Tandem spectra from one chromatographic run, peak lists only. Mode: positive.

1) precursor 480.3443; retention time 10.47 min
339.283 1.00 | 340.274 0.28 |
419.291 0.02 | 421.270 0.02 |
437.291 0.03 | 461.258 0.04 |
462.281 0.10 | 463.250 0.12 |
464.251 0.03 | 478.368 0.05

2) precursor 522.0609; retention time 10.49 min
183.144 0.09 | 184.023 1.00 |
255.100 0.55 | 256.071 0.05 |
267.085 0.15 | 433.239 0.08 |
485.222 0.05 | 502.295 0.06 |
504.345 0.90 | 505.365 0.25

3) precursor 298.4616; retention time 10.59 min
117.149 0.06 | 179.984 0.23 |
224.116 0.06 | 243.806 0.05 |
245.178 0.05 | 249.085 0.09 |
278.208 0.34 | 279.214 0.38 |
280.107 1.00 | 281.051 0.19

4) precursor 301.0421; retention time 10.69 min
119.928 0.25 | 245.026 0.31 |
253.230 0.26 | 255.122 0.39 |
271.050 0.22 | 273.174 0.31 |
280.806 0.24 | 281.079 1.00 |
282.083 0.28 | 283.199 0.75

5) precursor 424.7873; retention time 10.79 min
173.105 0.26 | 241.090 0.43 |
243.130 0.67 | 279.090 0.28 |
293.133 0.22 | 363.209 0.27 |
387.232 0.25 | 405.258 1.00 |
406.234 0.37 | 407.266 0.20

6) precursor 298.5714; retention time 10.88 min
135.173 0.05 | 150.959 0.05 |
167.178 0.05 | 173.022 0.06 |
177.166 0.14 | 261.175 0.30 |
262.180 0.05 | 268.240 0.06 |
269.210 0.18 | 279.174 1.00

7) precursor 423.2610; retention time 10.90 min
123.149 0.15 | 225.109 0.55 |
244.090 0.37 | 255.175 0.42 |
265.100 0.89 | 266.115 0.22 |
283.135 1.00 | 284.086 0.17 |
341.231 0.32 | 405.195 0.31

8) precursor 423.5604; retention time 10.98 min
225.110 0.48 | 243.076 0.49 |
244.110 0.30 | 255.151 0.34 |
265.103 0.38 | 283.148 0.68 |
285.170 0.21 | 387.228 0.21 |
405.280 1.00 | 406.246 0.23

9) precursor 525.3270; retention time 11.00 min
152.039 0.41 | 180.045 0.13 |
293.093 1.00 | 293.926 0.19 |
294.133 0.11 | 295.137 0.26 |
337.162 0.27 | 361.169 0.14 |
393.245 0.33 | 421.182 0.15

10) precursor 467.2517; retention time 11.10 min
178.983 0.30 | 221.054 0.21 |
225.041 0.20 | 235.116 0.43 |
236.072 1.00 | 237.029 0.15 |
279.134 0.13 | 335.085 0.16 |
349.171 0.12 | 363.203 0.10

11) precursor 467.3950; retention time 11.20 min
179.047 0.37 | 221.096 0.23 |
235.106 0.45 | 236.138 1.00 |
237.121 0.11 | 279.150 0.32 |
283.108 0.23 | 321.120 0.17 |
349.148 0.14 | 451.316 0.27

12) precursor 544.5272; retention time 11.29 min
175.094 0.12 | 269.127 0.11 |
311.081 0.05 | 377.301 1.00 |
378.282 0.31 | 393.294 0.26 |
394.265 0.08 | 411.356 0.30 |
412.304 0.10 | 526.315 0.06

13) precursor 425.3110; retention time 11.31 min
243.074 0.32 | 267.129 0.30 |
283.156 0.43 | 285.147 0.65 |
353.180 0.29 | 389.245 0.28 |
405.246 1.00 | 406.230 0.41 |
407.243 0.95 | 408.264 0.42

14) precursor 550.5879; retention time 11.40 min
171.083 0.03 | 236.036 1.00 |
237.077 0.10 | 238.112 0.14 |
272.096 0.04 | 294.066 0.11 |
295.143 0.03 | 504.329 0.07 |
533.221 0.03 | 542.088 0.03

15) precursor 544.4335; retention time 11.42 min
311.310 0.25 | 377.325 1.00 |
378.338 0.32 | 393.343 0.16 |
411.289 0.52 | 483.226 0.14 |
524.385 0.54 | 525.351 0.67 |
526.344 0.30 | 527.306 0.24

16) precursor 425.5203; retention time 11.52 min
281.163 0.11 | 309.061 0.04 |
365.179 1.00 | 366.166 0.18 |
367.160 0.02 | 369.162 0.03 |
407.297 0.02

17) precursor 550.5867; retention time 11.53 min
236.094 1.00 | 237.104 0.19 |
293.106 0.20 | 377.337 0.17 |
491.238 0.20 | 513.194 0.16 |
531.254 0.26 | 532.270 0.41 |
533.360 0.40 | 534.264 0.20

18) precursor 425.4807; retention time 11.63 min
265.147 0.04 | 281.135 0.10 |
309.099 0.06 | 365.180 1.00 |
366.198 0.13 | 389.222 0.04 |
405.275 0.06 | 406.220 0.05 |
407.256 0.21 | 408.226 0.09

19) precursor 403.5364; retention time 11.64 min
213.054 0.27 | 263.016 0.30 |
328.345 0.26 | 329.055 1.00 |
333.129 0.21 | 359.193 0.23 |
361.204 0.34 | 384.205 0.22 |
385.205 0.53 | 386.307 0.24

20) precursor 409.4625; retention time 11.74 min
213.127 0.28 | 251.166 0.15 |
265.206 0.19 | 267.138 1.00 |
268.156 0.12 | 295.196 0.18 |
307.122 0.12 | 309.217 0.48 |
321.173 0.33 | 391.253 0.31

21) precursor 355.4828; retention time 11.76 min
211.991 0.18 | 245.119 0.20 |
263.148 0.78 | 264.183 0.18 |
267.108 0.24 | 311.303 0.22 |
327.122 0.21 | 335.172 0.30 |
337.183 1.00 | 351.151 0.18

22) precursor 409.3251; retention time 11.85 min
209.098 0.12 | 213.123 0.11 |
267.152 1.00 | 268.115 0.19 |
269.158 0.09 | 309.188 0.11 |
321.200 0.10 | 335.120 0.15 |
389.241 0.09 | 391.204 0.14

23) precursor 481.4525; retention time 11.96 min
293.177 0.09 | 354.214 0.07 |
355.202 1.00 | 356.240 0.28 |
371.183 0.12 | 372.198 0.19 |
383.252 0.08 | 421.131 0.06 |
463.189 0.12 | 465.239 0.06

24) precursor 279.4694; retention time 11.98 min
109.086 0.42 | 123.121 0.39 |
137.106 0.28 | 149.061 0.23 |
151.133 0.21 | 173.129 0.24 |
187.144 0.26 | 223.130 0.25 |
243.157 0.70 | 261.197 1.00

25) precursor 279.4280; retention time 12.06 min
109.087 0.46 | 121.111 0.48 |
123.132 0.79 | 137.142 0.40 |
149.003 0.44 | 180.042 0.42 |
195.101 0.38 | 223.154 0.54 |
243.146 0.79 | 261.164 1.00

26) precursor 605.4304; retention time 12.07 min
293.078 0.28 | 294.136 0.08 |
295.093 0.06 | 334.230 0.06 |
335.195 0.20 | 351.172 0.32 |
437.213 0.10 | 479.221 0.13 |
545.318 1.00 | 546.273 0.26

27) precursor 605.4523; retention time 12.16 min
293.131 0.37 | 294.105 0.08 |
334.127 0.06 | 335.211 0.15 |
351.178 0.16 | 419.281 0.07 |
437.251 0.16 | 479.178 0.13 |
545.296 1.00 | 546.324 0.29

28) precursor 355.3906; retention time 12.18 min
167.039 0.13 | 228.902 0.13 |
277.216 0.14 | 282.179 0.12 |
319.280 0.50 | 332.273 0.12 |
335.256 0.24 | 337.286 1.00 |
338.228 0.50 | 345.178 0.12

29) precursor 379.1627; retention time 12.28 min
145.090 0.33 | 159.141 0.20 |
199.141 0.33 | 239.177 0.30 |
253.176 1.00 | 255.167 0.19 |
281.210 0.19 | 283.195 0.24 |
295.175 0.71 | 309.230 0.92

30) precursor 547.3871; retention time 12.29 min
235.124 0.18 | 236.120 0.57 |
263.107 0.31 | 334.194 0.15 |
335.144 0.61 | 336.137 0.16 |
351.170 0.22 | 421.266 0.16 |
487.308 1.00 | 488.304 0.46

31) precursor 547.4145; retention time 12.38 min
236.121 0.24 | 263.029 0.11 |
333.223 0.14 | 334.138 0.15 |
335.175 0.90 | 351.213 0.17 |
361.171 0.12 | 421.204 0.15 |
487.310 1.00 | 488.316 0.25

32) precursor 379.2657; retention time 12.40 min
157.125 0.78 | 159.079 0.49 |
171.069 0.82 | 197.100 0.46 |
251.182 0.56 | 253.106 1.00 |
283.154 0.36 | 293.213 0.70 |
332.252 0.28 | 360.298 0.30

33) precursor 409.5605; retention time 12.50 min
199.153 0.09 | 211.133 0.73 |
212.087 0.16 | 225.123 0.08 |
251.116 0.13 | 269.134 1.00 |
270.141 0.23 | 281.202 0.08 |
391.306 0.30 | 392.234 0.11

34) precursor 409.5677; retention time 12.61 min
211.144 0.64 | 212.198 0.08 |
213.106 0.09 | 225.133 0.07 |
251.145 0.10 | 267.138 0.08 |
269.161 1.00 | 270.145 0.20 |
285.142 0.09 | 391.260 0.20

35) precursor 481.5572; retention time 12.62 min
355.196 1.00 | 356.212 0.22 |
453.351 0.53 | 463.240 0.03

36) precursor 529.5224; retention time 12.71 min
179.028 0.07 | 207.070 0.14 |
236.106 0.39 | 333.166 0.28 |
451.313 0.07 | 459.294 0.07 |
469.308 1.00 | 470.306 0.29 |
491.310 0.07 | 492.309 0.08

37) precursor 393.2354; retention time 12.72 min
249.172 0.34 | 251.077 0.40 |
265.168 0.36 | 267.189 0.40 |
268.154 0.38 | 295.208 0.43 |
309.200 0.43 | 323.226 1.00 |
373.280 0.57 | 375.262 0.74

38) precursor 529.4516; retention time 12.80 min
207.098 0.26 | 236.096 0.51 |
237.145 0.09 | 333.190 0.34 |
365.227 0.09 | 459.245 0.10 |
469.326 1.00 | 470.280 0.29 |
491.287 0.09 | 511.340 0.09

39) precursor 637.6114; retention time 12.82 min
301.086 0.42 | 335.260 0.32 |
337.214 0.61 | 339.087 1.00 |
357.181 0.75 | 359.196 0.93 |
617.394 0.70 | 618.481 0.50 |
619.390 1.00 | 620.382 0.63

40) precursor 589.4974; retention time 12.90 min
293.096 0.21 | 294.086 0.08 |
335.232 0.25 | 363.193 0.12 |
423.212 0.38 | 424.240 0.09 |
511.344 0.11 | 529.312 1.00 |
530.309 0.35 | 571.308 0.07

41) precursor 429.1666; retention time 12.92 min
283.235 0.10 | 287.219 0.12 |
365.271 0.13 | 383.270 0.36 |
384.238 0.10 | 393.279 0.57 |
394.286 0.12 | 409.265 0.11 |
411.283 1.00 | 412.214 0.24

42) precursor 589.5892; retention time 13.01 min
293.130 0.05 | 294.027 0.05 |
335.181 0.12 | 336.221 0.05 |
477.274 0.05 | 511.264 0.04 |
529.318 1.00 | 530.320 0.32 |
531.388 0.05 | 571.331 0.04

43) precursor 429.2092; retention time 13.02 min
285.176 0.13 | 303.156 0.06 |
311.265 0.06 | 365.335 0.09 |
383.304 0.12 | 391.321 0.07 |
393.327 0.13 | 409.276 1.00 |
410.284 0.42 | 411.301 0.39

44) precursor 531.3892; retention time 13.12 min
235.168 0.15 | 236.094 0.50 |
237.128 0.13 | 305.206 0.15 |
335.206 0.54 | 336.161 0.11 |
365.218 0.49 | 453.287 0.10 |
471.327 1.00 | 472.327 0.21

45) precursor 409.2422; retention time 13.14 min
211.110 0.35 | 225.109 0.23 |
243.137 0.19 | 265.167 0.26 |
267.164 0.35 | 269.150 0.57 |
283.153 0.23 | 284.073 0.26 |
285.139 0.21 | 391.302 1.00

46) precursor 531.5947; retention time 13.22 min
221.043 0.04 | 236.122 0.14 |
237.106 0.08 | 335.189 0.46 |
336.175 0.12 | 365.213 0.04 |
453.321 0.04 | 471.334 1.00 |
472.325 0.33 | 473.406 0.04

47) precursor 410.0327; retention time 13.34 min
125.081 0.32 | 191.076 0.21 |
225.081 0.14 | 249.124 0.22 |
265.133 0.34 | 267.140 0.39 |
268.104 0.14 | 321.158 0.29 |
391.285 0.36 | 393.271 1.00

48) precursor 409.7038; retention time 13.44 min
211.110 0.39 | 265.143 0.26 |
267.107 0.25 | 268.157 0.23 |
269.151 0.91 | 283.135 0.38 |
284.117 0.36 | 285.127 0.22 |
366.243 0.44 | 391.215 1.00

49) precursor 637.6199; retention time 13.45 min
337.203 0.45 | 339.235 0.22 |
463.284 0.89 | 491.350 1.00 |
492.257 0.30 | 617.469 0.27 |
618.453 0.19 | 619.362 0.70 |
620.373 0.28 | 621.373 0.21

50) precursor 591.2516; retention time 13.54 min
293.072 0.85 | 294.029 0.62 |
311.129 0.72 | 337.241 0.36 |
363.200 0.32 | 377.192 0.41 |
423.287 0.30 | 437.211 1.00 |
529.300 0.40 | 531.368 0.53

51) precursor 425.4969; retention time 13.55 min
255.103 0.22 | 283.106 0.53 |
299.128 0.21 | 301.157 0.19 |
365.168 0.31 | 379.277 0.40 |
381.219 0.28 | 406.265 0.20 |
407.242 1.00 | 408.242 0.33

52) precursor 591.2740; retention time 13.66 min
293.163 1.00 | 294.104 0.44 |
311.091 0.57 | 392.248 0.39 |
423.166 0.29 | 529.289 0.32 |
531.300 0.49 | 571.306 0.42 |
573.375 0.33 | 589.388 0.39

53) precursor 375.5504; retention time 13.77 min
209.110 0.19 | 223.116 0.24 |
235.116 0.11 | 249.132 1.00 |
250.129 0.33 | 251.142 0.81 |
263.120 0.11 | 277.255 0.14 |
291.215 0.10 | 305.201 0.15

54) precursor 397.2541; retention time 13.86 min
251.159 0.22 | 269.130 0.31 |
270.172 0.14 | 271.181 0.16 |
293.194 0.39 | 311.179 1.00 |
312.189 0.27 | 325.239 0.14 |
377.263 1.00 | 378.320 0.20

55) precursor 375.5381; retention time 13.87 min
195.066 0.17 | 209.097 0.16 |
223.082 0.34 | 225.172 0.15 |
249.144 1.00 | 250.151 0.45 |
251.187 0.65 | 291.121 0.18 |
299.214 0.82 | 305.205 0.22

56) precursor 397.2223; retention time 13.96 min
251.166 0.21 | 269.198 0.45 |
293.166 0.37 | 308.281 0.12 |
311.186 0.96 | 312.179 0.41 |
325.215 0.22 | 377.282 1.00 |
378.297 0.28 | 380.260 0.14

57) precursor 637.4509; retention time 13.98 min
321.217 0.66 | 337.160 0.88 |
339.246 0.78 | 601.250 0.40 |
603.286 0.32 | 617.371 0.41 |
618.370 0.52 | 619.394 1.00 |
621.354 0.59 | 635.463 0.54

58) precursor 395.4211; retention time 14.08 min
251.123 0.22 | 253.166 0.10 |
268.128 0.09 | 269.180 0.27 |
293.208 0.23 | 307.226 0.15 |
311.198 1.00 | 312.192 0.19 |
377.321 0.79 | 378.301 0.24

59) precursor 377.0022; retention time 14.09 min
157.086 0.36 | 159.126 0.46 |
171.111 0.45 | 195.119 0.18 |
197.005 0.22 | 249.132 0.41 |
251.097 0.36 | 253.151 0.29 |
293.202 1.00 | 358.323 0.18

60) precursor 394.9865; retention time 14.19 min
251.176 0.14 | 253.142 1.00 |
254.181 0.22 | 269.130 0.16 |
293.180 0.08 | 311.201 0.21 |
375.275 0.27 | 376.244 0.09 |
377.301 0.19 | 378.240 0.06

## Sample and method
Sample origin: Fungi
Acquired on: amaZon X
Preparation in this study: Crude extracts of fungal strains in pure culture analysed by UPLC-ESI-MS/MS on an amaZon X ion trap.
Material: crude extract of pure fungal culture
Method: UPLC-ESI-MS/MS, amaZon X
Setting: root endosphere isolate
Project: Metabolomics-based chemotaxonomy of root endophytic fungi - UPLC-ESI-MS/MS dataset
